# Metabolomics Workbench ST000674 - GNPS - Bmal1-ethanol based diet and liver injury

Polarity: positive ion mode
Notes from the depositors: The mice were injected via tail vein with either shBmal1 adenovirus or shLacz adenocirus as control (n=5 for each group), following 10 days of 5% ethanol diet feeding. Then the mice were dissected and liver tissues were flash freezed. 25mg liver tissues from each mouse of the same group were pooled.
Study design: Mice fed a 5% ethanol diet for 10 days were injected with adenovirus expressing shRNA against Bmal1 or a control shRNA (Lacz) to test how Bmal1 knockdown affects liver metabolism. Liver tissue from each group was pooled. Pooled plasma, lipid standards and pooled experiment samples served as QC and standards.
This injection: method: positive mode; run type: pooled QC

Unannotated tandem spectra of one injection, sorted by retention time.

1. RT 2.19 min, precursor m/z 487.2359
149.0365 17
151.0532 58
217.0976 135
235.1095 299
281.0704 203
430.1067 24
443.3098 21
444.2561 16
487.2383 999

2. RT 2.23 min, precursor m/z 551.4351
119.0865 60
295.1948 999
534.2883 311
551.4359 602

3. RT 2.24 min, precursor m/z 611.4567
279.2307 51
295.1951 999
355.2137 64
524.3791 79
551.4348 929
558.4607 69
576.4692 213
594.4834 167

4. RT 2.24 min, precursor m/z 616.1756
337.2357 17
498.1573 26
557.1605 108
616.1754 999

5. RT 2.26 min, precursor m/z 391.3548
59.0619 50
149.0226 999
167.0355 146
391.3561 257

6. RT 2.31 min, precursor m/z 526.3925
184.0732 999
185.0770 420
186.0779 331
508.3690 82

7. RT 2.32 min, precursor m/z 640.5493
279.2319 62
281.2474 8
297.2420 24
315.2565 12
391.3552 34
405.3706 23
417.3395 7
435.3478 21
489.1774 9
520.2759 8
541.4689 10
559.4697 87
567.2333 18
577.4846 173
580.4519 10
587.4783 9
595.4980 56
605.4938 8
622.4496 11
623.2994 57
640.5482 999

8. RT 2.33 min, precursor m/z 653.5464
59.0632 113
184.0719 14
185.0695 5
327.2264 10
337.1946 6
546.3585 5
580.2343 7
633.4308 8
635.4456 8
636.2886 19
653.5439 999

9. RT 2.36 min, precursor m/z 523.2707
59.0632 108
104.1067 43
125.0036 78
184.0741 330
258.1093 45
331.1314 102
403.2141 999
435.1456 58
463.1126 60
463.1384 90
463.2230 287
463.2523 60
487.4274 124
505.3415 331
505.4248 529
521.7110 64
523.2725 989

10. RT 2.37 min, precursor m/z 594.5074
279.2328 75
463.3798 60
541.4652 133
558.4614 60
559.4749 999
576.4796 59
577.4770 427

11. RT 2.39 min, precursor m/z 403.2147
321.2128 41
343.1921 58
403.2132 999

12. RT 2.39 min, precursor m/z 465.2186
119.0849 102
220.1231 445
223.1497 139
225.0630 116
235.1478 999
237.1650 375
251.1340 64
281.1001 95
295.1284 56
313.1337 86
331.1466 867
447.3163 51

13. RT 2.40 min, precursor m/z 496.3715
89.0609 111
104.1081 115
133.0861 212
177.1119 129
184.0729 466
283.1756 999
478.3272 216
479.3957 282

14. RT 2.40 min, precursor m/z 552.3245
88.1138 324
175.1456 51
177.0955 51
184.0734 470
223.0715 57
235.1559 59
279.2314 64
331.1449 52
428.9772 79
449.2684 183
455.1320 334
455.1541 41
459.0370 62
492.2142 64
492.2408 43
492.2941 43
492.3129 43
494.1874 43
494.3401 43
494.3577 306
496.3387 527
507.3578 86
511.2037 325
517.4601 87
535.2836 144
535.3918 67
535.4429 155
552.3250 999

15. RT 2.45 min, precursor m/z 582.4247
184.0727 103
506.3593 64
524.3709 999
582.4219 127

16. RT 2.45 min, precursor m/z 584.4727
219.1743 999
220.1778 766
371.2248 47
525.3751 63
526.3754 326
584.4736 163

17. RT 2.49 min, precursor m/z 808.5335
487.2789 310
488.2821 97
543.3418 88
546.3544 999
547.3591 407
637.3056 49

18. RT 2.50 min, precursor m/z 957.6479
104.1084 119
321.2032 116
321.2361 77
488.2852 76
546.3541 607
547.3560 568
616.1819 150
617.1517 32
617.1873 150
659.2946 89
675.2231 157
816.5204 345
954.6259 80
957.6459 999

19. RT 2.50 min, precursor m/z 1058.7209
506.3632 13
524.3718 65
525.3693 13
546.3508 47
547.3645 9
1047.7338 203
1048.7323 29
1055.3118 10
1058.7186 999

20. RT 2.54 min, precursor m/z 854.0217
184.0737 60
487.2773 133
506.3630 56
524.3707 999
525.3740 435
535.3524 42
535.8566 57
546.3536 791
547.3576 340

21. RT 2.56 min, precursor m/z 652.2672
184.0739 264
185.0769 152
186.0757 101
506.3086 58
562.3157 81
579.2262 124
581.2273 103
581.2579 41
635.2908 999
635.3885 144
635.4987 65
637.3085 289

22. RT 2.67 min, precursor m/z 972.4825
581.2420 148
637.3044 999
638.3075 103
654.3311 274
972.4778 203

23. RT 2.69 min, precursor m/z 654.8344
525.1801 130
581.2410 439
582.2437 177
637.3053 999
638.3089 556

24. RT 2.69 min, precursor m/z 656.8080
525.1795 54
527.1924 44
581.2499 128
582.2493 73
583.2448 264
637.3029 421
638.3076 41
639.3119 999
640.3125 101
654.3323 93
656.8108 191

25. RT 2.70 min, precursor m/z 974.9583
337.2841 53
546.3381 90
547.3538 90
548.3630 172
581.2360 92
581.2531 69
602.4882 47
617.1984 190
619.4885 48
637.2715 72
637.2835 40
637.3078 999
637.3504 48
638.3163 198
643.3275 202
644.3128 194
654.3253 612
655.3319 74
659.2755 393
659.2935 197
659.3142 131
660.2957 205
851.3662 56
966.9421 89
974.9504 399

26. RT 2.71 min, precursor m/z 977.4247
341.1500 328
341.1697 141
547.3349 119
659.2883 999
660.2985 196
946.3137 156

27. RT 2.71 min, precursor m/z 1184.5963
397.2043 57
531.2753 999
548.3052 50
637.3049 246
654.3310 94
1184.5945 524

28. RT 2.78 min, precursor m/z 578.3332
119.0863 208
120.0897 130
133.0654 42
184.0737 113
263.1176 56
264.1345 107
397.1990 42
398.2137 63
399.2059 46
412.1852 69
522.3588 163
532.2805 178
533.2794 999
560.4753 49
578.3385 839

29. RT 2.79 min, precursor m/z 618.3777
88.0783 13
88.1134 295
337.2370 15
338.2370 16
340.2561 12
531.2787 48
618.3702 999

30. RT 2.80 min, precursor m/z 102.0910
58.0686 64
60.0480 999
60.0844 133
74.1004 51
102.0932 777

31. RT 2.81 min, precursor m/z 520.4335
104.1093 42
184.0745 285
223.1688 136
239.1619 166
240.1651 126
251.2008 58
279.2304 211
303.2334 62
369.2812 54
405.2917 55
467.3738 57
467.3926 214
485.4043 241
502.3357 75
503.3158 131
503.4096 999

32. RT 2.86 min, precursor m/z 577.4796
119.0860 232
120.0906 71
133.0646 65
263.1275 63
264.1277 42
307.1237 42
308.1168 41
397.2020 58
398.2072 135
531.2742 113
532.2785 999
559.4669 122
577.4753 217

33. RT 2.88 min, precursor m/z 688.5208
89.0613 12
133.0860 61
177.1106 69
184.0713 103
221.1330 29
265.1715 11
397.2169 9
459.2721 19
465.2349 10
470.2624 19
483.3775 15
503.2960 91
503.3164 79
554.2551 9
583.3625 21
626.2825 37
628.3274 35
628.3631 33
629.2571 11
671.3137 6
671.3411 29
671.4855 17
688.5163 999

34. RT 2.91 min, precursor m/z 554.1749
207.0317 124
223.0636 263
266.9996 195
281.0520 244
297.0848 53
341.0224 44
355.0706 744
371.1013 999
537.1477 105
554.1804 219

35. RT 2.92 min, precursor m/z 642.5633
161.1271 16
179.1425 15
245.2255 35
263.2367 86
281.2478 291
299.2550 71
317.2691 153
326.3039 24
361.2351 37
362.2268 30
522.3759 75
560.3604 36
561.4883 17
579.4929 66
597.5148 33
625.2786 13
625.4898 23
642.5637 999

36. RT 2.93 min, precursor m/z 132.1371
58.0694 70
73.0428 56
74.0622 36
86.0979 784
90.0931 45
100.1124 56
114.1269 48
115.0890 124
115.1367 41
132.1395 999

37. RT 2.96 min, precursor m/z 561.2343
360.0648 12
501.1008 82
502.2974 68
561.2347 999

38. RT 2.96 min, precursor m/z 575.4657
271.2039 36
279.1122 52
321.0230 60
335.1771 128
377.0905 122
433.1541 679
539.4475 74
557.4246 39
557.4500 60
575.4631 999

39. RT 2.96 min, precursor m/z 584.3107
159.0770 81
168.1384 84
219.1722 27
373.0934 202
373.1109 116
483.1948 122
502.2088 41
526.2987 85
526.4056 85
539.2560 353
567.4622 143
584.3092 999

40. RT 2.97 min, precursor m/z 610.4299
151.0744 330
417.3721 796
441.3719 52
482.3705 103
557.3806 238
593.4038 61
610.4309 999

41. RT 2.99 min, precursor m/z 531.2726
119.0862 542
133.0642 95
135.0802 22
235.1480 29
263.1301 98
307.1195 31
397.2021 100
411.1796 57
531.2749 999

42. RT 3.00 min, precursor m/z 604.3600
74.0988 153
88.1138 17
263.1262 23
324.2747 21
435.1650 10
436.1755 10
475.2005 20
487.2756 51
531.2532 41
531.2739 95
531.2921 21
546.3416 11
546.3598 33
587.2833 56
587.3265 228
604.3544 999

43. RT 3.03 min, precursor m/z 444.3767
59.0631 434
132.1409 144
299.1604 48
310.2194 49
315.1761 198
323.2187 25
324.2284 300
381.3669 109
399.2436 83
444.3812 999

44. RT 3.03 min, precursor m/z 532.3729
119.0851 946
120.0885 486
133.0656 230
135.0777 57
235.1456 101
236.1553 84
243.1029 60
244.1063 86
261.1055 71
263.1309 234
264.1333 168
307.1162 38
308.1177 67
397.2069 108
398.2122 210
411.1838 67
412.1847 106
473.2965 565
532.3740 999

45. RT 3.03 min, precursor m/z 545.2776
183.0405 158
229.0037 379
379.1101 132
435.1703 999
545.2808 411

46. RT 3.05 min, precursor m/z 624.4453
165.0902 408
431.3880 999
607.4178 78
624.4483 616

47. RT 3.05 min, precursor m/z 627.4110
219.1730 635
432.3884 61
433.3948 110
434.3864 73
505.1771 66
610.4072 72
627.4182 999

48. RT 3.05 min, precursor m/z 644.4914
89.0637 9
133.0860 14
177.1074 23
327.1969 9
371.2123 38
435.1734 72
459.2770 221
480.2271 75
531.2761 11
545.2845 11
546.3381 23
627.4566 49
627.4884 25
644.4915 999

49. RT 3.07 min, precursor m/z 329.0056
98.9846 933
174.9899 273
176.9869 275
251.0012 262
252.9986 438
329.0013 999

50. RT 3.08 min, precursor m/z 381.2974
260.9547 33
323.2286 162
381.2966 999

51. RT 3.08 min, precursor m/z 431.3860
165.0981 45
311.2975 525
312.2985 999
329.2423 508
413.3510 214
